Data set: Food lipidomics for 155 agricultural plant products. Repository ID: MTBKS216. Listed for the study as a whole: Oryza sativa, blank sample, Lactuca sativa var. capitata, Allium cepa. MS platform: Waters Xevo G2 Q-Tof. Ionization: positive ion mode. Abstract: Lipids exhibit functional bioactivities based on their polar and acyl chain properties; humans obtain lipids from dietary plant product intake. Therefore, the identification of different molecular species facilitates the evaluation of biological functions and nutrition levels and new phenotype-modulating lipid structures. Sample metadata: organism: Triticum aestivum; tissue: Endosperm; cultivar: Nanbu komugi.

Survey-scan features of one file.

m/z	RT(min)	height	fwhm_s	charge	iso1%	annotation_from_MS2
982.881	9.96	3.1e4	6	1	65	TG 60:5, C63H112O6 [M+NH4]+
696.666	9.96	5.0e3	6	1	41
997.892	9.96	2.2e3	14	1	60
956.864	9.97	2.4e4	15	1	65	TG 58:4, C61H110O6 [M+NH4]+
987.843	9.97	2.5e3	6	-	-
961.818	9.97	1.8e3	15	-	-
383.366	9.99	4.3e3	8	1	31
919.852	9.99	2.4e3	8	1	42
656.638	9.99	2.4e3	9	1	60
918.870	9.99	2.3e3	8	-	-
985.875	10.01	1.9e3	5	-	-
945.870	10.04	4.5e3	4	-	-
918.847	10.04	3.7e3	4	-	-
228.196	10.05	2.2e3	73	-	-
944.864	10.06	6.3e3	9	-	-
251.187	10.06	2.1e3	22	-	-
945.867	10.07	3.9e3	4	-	-
1150.995	10.07	3.3e3	6	1	79
427.377	10.10	2.6e3	43	-	-
906.848	10.13	1.2e4	6	1	62	C57H112NO6+
711.675	10.13	2.1e3	6	-	-
397.382	10.15	2.1e4	8	1	32
670.649	10.15	1.3e4	8	1	44	C45H84NO2+
696.664	10.17	2.1e3	10	1	62
932.863	10.19	1.8e4	13	1	69	TG 56:2, C59H110O6 [M+NH4]+
970.879	10.22	7.4e3	7	1	71
996.898	10.24	3.9e3	7	1	65
876.795	10.24	1.9e3	6	-	-
958.879	10.27	2.4e4	9	1	68	C61H116NO6+
999.910	10.28	2.0e3	11	1	62
986.911	10.33	2.7e3	6	-	-
427.384	10.33	1.9e3	6	-	-
985.890	10.34	6.7e3	7	-	-
251.186	10.37	2.1e3	17	-	-
420.319	10.37	2.1e3	9	-	-
1011.913	10.46	2.3e3	7	1	53
984.894	10.47	2.2e4	7	1	70	TG 60:4, C63H114O6 [M+NH4]+
1058.998	10.48	2.4e3	7	1	88
228.195	10.53	1.9e3	3	-	-
946.880	10.55	4.3e3	7	1	72
972.895	10.55	3.8e3	10	-	-
998.904	10.55	1.9e3	1	1	53
973.895	10.56	2.4e3	2	1	60
419.315	10.57	5.4e3	100	-	-
420.317	10.59	2.1e3	8	-	-
973.902	10.60	2.4e3	2	-	-
190.956	10.63	1.9e3	4	-	-
147.931	10.63	2.2e3	3	-	-
986.917	10.64	2.2e3	2	-	-
934.879	10.65	4.4e3	3	1	79
1010.915	10.65	2.1e3	4	1	66
228.197	10.65	2.5e3	23	-	-
279.163	10.66	1.8e3	2	-	-
188.959	10.67	1.8e3	108	-	-
934.887	10.69	2.2e3	2	-	-
427.377	10.69	2.0e3	4	-	-
998.910	10.72	5.2e3	5	-	-
999.914	10.73	3.8e3	6	1	46
960.894	10.79	1.5e4	7	1	65	C61H118NO6+
987.912	10.83	8.7e3	7	1	38
986.910	10.85	1.0e4	7	-	-	C63H120NO6+
961.888	10.85	4.5e3	2	-	-
279.160	10.87	2.3e3	14	-	-
392.287	10.95	3.1e3	20	1	17
427.378	10.95	2.2e3	32	-	-
420.320	10.96	1.8e3	13	-	-
1012.925	11.00	1.4e4	7	1	67	TG 62:4, C65H118O6 [M+NH4]+
975.914	11.04	2.0e3	3	-	-
279.162	11.04	1.9e3	11	-	-
147.930	11.05	2.0e3	4	-	-
975.907	11.05	2.1e3	6	1	46
251.186	11.07	1.9e3	17	-	-
974.908	11.08	3.2e3	7	-	-
121.123	11.08	3.2e3	34	-	-
1000.924	11.11	2.2e3	6	-	-
170.129	11.13	3.3e3	110	-	-
936.892	11.13	2.2e3	7	1	65
279.159	11.15	2.7e3	3	-	-
228.197	11.15	2.4e3	13	-	-
963.908	11.15	2.0e3	3	1	49
392.288	11.17	2.8e3	14	-	-
963.896	11.18	2.5e3	2	-	-
962.910	11.19	4.1e3	6	-	-
147.932	11.24	2.6e3	125	-	-
279.160	11.27	2.1e3	11	-	-
988.925	11.31	7.9e3	9	-	-
251.188	11.32	2.2e3	2	-	-
989.928	11.33	5.8e3	11	1	36
149.932	11.33	2.4e3	117	-	-
391.284	11.40	1.1e4	206	1	26
251.185	11.40	2.2e3	48	-	-
1014.942	11.41	4.9e3	8	1	81
193.144	11.41	1.9e3	2	-	-
149.024	11.45	2.2e3	30	-	-
420.321	11.45	1.9e3	19	-	-
1015.940	11.46	1.8e3	2	-	-
228.197	11.49	2.5e3	30	-	-
1040.959	11.61	1.9e3	4	-	-
279.162	11.64	1.9e3	5	-	-
279.159	11.65	2.3e3	9	1	22
228.196	11.71	2.6e3	26	-	-
427.379	11.73	2.3e3	38	-	-
990.939	11.80	2.1e3	5	1	53
279.160	11.80	2.2e3	32	-	-
419.315	11.81	5.3e3	65	-	-
279.157	11.90	1.9e3	2	-	-
251.185	12.11	2.1e3	16	1	16
392.288	12.12	2.9e3	33	-	-
427.377	12.12	2.0e3	9	-	-
149.024	12.19	2.4e3	67	-	-
228.196	12.22	2.2e3	10	-	-
392.290	12.23	2.2e3	3	-	-
149.931	12.23	2.0e3	11	-	-
279.159	12.24	1.9e3	2	-	-
190.957	12.28	1.8e3	11	-	-
392.286	12.28	2.6e3	6	-	-
427.376	12.30	2.4e3	7	-	-
420.313	12.32	1.9e3	2	-	-
228.195	12.33	2.7e3	3	-	-
251.184	12.35	1.9e3	2	-	-
147.934	12.36	1.9e3	3	-	-
228.196	12.36	3.0e3	17	-	-
392.288	12.36	2.5e3	5	1	25
170.129	12.41	3.2e3	25	-	-
251.186	12.42	2.2e3	4	-	-
419.315	12.43	4.8e3	33	-	-
279.159	12.43	2.1e3	13	1	24
420.316	12.44	2.0e3	4	-	-
392.287	12.50	3.1e3	7	1	19
392.287	12.53	2.9e3	11	-	-
427.374	12.55	2.5e3	2	-	-
228.194	12.69	2.4e3	3	-	-
251.183	12.75	1.9e3	5	-	-
228.195	12.76	1.8e3	3	-	-
149.931	12.93	2.3e3	39	-	-
169.086	13.00	2.3e3	12	-	-
211.133	13.19	2.0e3	16	-	-
144.983	13.21	1.2e4	40	1	7
146.981	13.40	6.1e3	42	-	-
183.100	13.50	1.8e3	3	-	-
227.132	13.69	2.3e3	5	-	-
211.134	13.74	2.3e3	22	-	-
183.103	13.79	2.3e3	33	-	-
169.087	13.88	3.0e3	57	1	11
227.128	13.89	3.2e3	38	-	-
211.134	13.90	1.9e3	11	-	-
183.103	13.98	1.8e3	17	-	-
211.134	14.13	2.0e3	7	-	-
211.135	14.23	1.9e3	2	-	-
211.133	14.28	2.0e3	6	-	-
